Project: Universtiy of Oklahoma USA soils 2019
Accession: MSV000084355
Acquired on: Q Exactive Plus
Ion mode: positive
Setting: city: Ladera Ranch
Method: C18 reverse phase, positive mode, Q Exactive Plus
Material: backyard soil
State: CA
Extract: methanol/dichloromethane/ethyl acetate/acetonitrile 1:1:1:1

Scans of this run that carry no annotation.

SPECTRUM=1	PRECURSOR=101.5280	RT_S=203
56.9655:100
70.0131:20
79.0183:57
88.0235:16

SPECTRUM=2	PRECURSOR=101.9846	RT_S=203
56.9655:100
70.0131:13
79.0183:49
88.0235:24

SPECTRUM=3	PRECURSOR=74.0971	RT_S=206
56.0502:15
57.0342:6
57.0704:1
70.9396:1
74.0970:100

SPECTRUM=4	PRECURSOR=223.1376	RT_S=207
56.9654:4
72.0813:82
73.0846:4
158.9696:6
174.9848:4
176.9804:100
181.9856:8
189.0798:4
193.1221:4
194.9910:13
199.9964:73
211.1276:6
212.0954:9

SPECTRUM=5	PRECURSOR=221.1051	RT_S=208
56.9655:9
90.9770:34
156.9741:13
174.9847:100
175.0271:8
179.9900:7
198.0008:46

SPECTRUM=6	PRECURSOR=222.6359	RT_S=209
55.0550:3
56.9654:5
72.0813:100
158.9697:5
174.9852:3
176.9804:74
181.9857:6
189.0797:5
193.1224:6
194.9911:9
199.9964:51
211.1276:8
212.0954:11

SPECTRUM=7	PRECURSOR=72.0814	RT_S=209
53.0393:2
55.0549:57
56.0502:2
57.0580:18
72.0813:100

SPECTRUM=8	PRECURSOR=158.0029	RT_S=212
56.9655:6
78.9975:25
97.0079:67
106.9921:55
120.0236:5
121.0048:5
125.0025:100
130.0089:13
148.0183:8
158.0029:3

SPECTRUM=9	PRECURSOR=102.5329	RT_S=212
56.9655:100
70.0131:11
79.0183:43
88.0235:21

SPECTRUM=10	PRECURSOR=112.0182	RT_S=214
56.9654:54
59.0030:3
61.0403:25
68.0080:40
70.9423:4
77.0132:96
79.9970:6
84.0812:5
86.0186:26
88.0233:5
89.0023:100
98.0075:76

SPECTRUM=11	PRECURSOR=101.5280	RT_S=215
56.9655:100
70.0131:20
79.0183:55
88.0235:16

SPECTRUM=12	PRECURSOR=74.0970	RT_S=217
56.0502:15
57.0342:5
57.0706:2
74.0969:100

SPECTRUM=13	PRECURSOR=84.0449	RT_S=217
55.0549:1
56.0502:23
57.0705:3
84.0448:100

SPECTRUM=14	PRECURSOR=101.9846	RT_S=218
56.9655:100
70.0131:12
79.0184:55
88.0235:25

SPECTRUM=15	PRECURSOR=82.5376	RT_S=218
55.0549:100
56.9655:55
58.9616:8
71.0297:52
72.0789:7
80.0351:8

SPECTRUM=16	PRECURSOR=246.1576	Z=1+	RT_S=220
56.9655:44
81.0703:9
84.9600:10
97.9912:3
123.1169:4
175.0018:17
178.1198:10
183.1034:11
192.1092:4
193.9456:4
194.0592:12
194.9440:3
204.9281:3
205.0996:5
205.1310:100
223.1081:4

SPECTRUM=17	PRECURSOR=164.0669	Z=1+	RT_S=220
56.9655:16
80.9454:4
82.0142:16
91.0546:7
100.0246:100
107.0494:3
111.0282:11
117.9662:4
118.0349:20
118.0649:4
120.0333:33
121.1016:3
123.0404:12
128.0812:6
129.0384:28
129.0697:4
138.0441:4
139.9818:3
140.0298:8
140.9817:15
141.0246:44
141.0483:3
143.0490:3
164.0696:3

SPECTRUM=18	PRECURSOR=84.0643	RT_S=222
56.0502:100
57.0706:8

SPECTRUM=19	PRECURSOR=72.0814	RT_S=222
55.0185:2
55.0550:50
56.0501:2
57.0580:14
72.0813:100

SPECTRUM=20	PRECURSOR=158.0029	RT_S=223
56.9655:5
78.9975:22
97.0079:65
106.9921:57
120.0236:5
125.0025:100
130.0079:9
148.0185:10

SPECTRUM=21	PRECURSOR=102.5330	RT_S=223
56.9655:100
70.0131:11
79.0183:43
88.0235:18

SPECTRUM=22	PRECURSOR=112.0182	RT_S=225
55.9728:4
56.9655:50
61.0402:21
68.0080:27
70.9423:9
77.0133:66
84.0815:5
86.0184:40
89.0024:100
98.0074:46
100.0290:6
105.0420:4

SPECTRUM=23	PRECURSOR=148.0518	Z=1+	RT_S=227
56.9655:100
78.9976:9
79.0182:13
87.9988:9
88.9528:39
97.0050:41
106.0099:69
110.8992:8
118.0198:8
124.0148:64
125.0182:45
128.9858:17
129.0256:20
131.9165:9
138.0341:13

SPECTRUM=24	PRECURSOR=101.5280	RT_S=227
56.9654:100
70.0131:20
79.0183:57
88.0235:16

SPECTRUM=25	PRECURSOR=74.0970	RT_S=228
56.0502:12
57.0342:6
57.0705:2
74.0969:100

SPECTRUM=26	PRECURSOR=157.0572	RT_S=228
53.9398:3
56.9655:100
69.0705:4
72.0814:7
73.0846:3
74.9315:9
74.9380:14
92.9483:3
97.0652:3
97.9916:21
115.9642:24
116.0019:11
126.9554:4
133.9751:5

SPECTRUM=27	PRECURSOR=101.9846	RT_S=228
56.9655:100
70.0131:16
79.0183:47
88.0235:26

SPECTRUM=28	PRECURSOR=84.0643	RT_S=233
56.0502:100
57.0705:7

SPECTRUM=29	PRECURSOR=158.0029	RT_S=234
56.9655:5
78.9975:22
97.0079:66
106.9921:58
112.0758:3
112.1117:3
120.0236:6
125.0025:100
130.0077:9
148.0182:12
158.0028:3

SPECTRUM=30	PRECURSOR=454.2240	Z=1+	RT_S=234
56.0501:3
84.0812:100
100.0760:14
454.2219:31

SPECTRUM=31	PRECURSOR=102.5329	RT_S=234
56.9655:100
70.0131:12
79.0183:46
88.0235:22

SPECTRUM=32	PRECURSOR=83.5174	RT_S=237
55.0550:51
56.0502:100
73.0111:12

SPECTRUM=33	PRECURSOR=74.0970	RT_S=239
56.0502:13
57.0342:5
57.0706:2
70.6464:1
74.0969:100

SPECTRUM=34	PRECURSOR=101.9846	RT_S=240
56.9655:100
70.0131:15
79.0183:53
88.0235:27

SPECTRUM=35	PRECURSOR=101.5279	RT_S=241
56.9654:100
70.0131:18
79.0183:55
88.0235:15

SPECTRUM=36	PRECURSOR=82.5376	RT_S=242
55.0550:100
56.0501:16
56.9655:31
71.0295:28
71.0638:48

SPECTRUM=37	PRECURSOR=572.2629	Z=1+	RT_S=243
56.0502:5
70.0657:61
84.0812:100
572.2633:45

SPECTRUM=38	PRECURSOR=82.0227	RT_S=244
56.9655:100

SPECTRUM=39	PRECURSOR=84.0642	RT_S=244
56.0501:100
57.0706:3

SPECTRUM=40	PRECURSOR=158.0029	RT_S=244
56.9655:7
78.9974:20
97.0079:63
106.9921:57
112.0758:4
112.1123:3
120.0236:6
125.0024:100
130.0078:9
148.0182:11
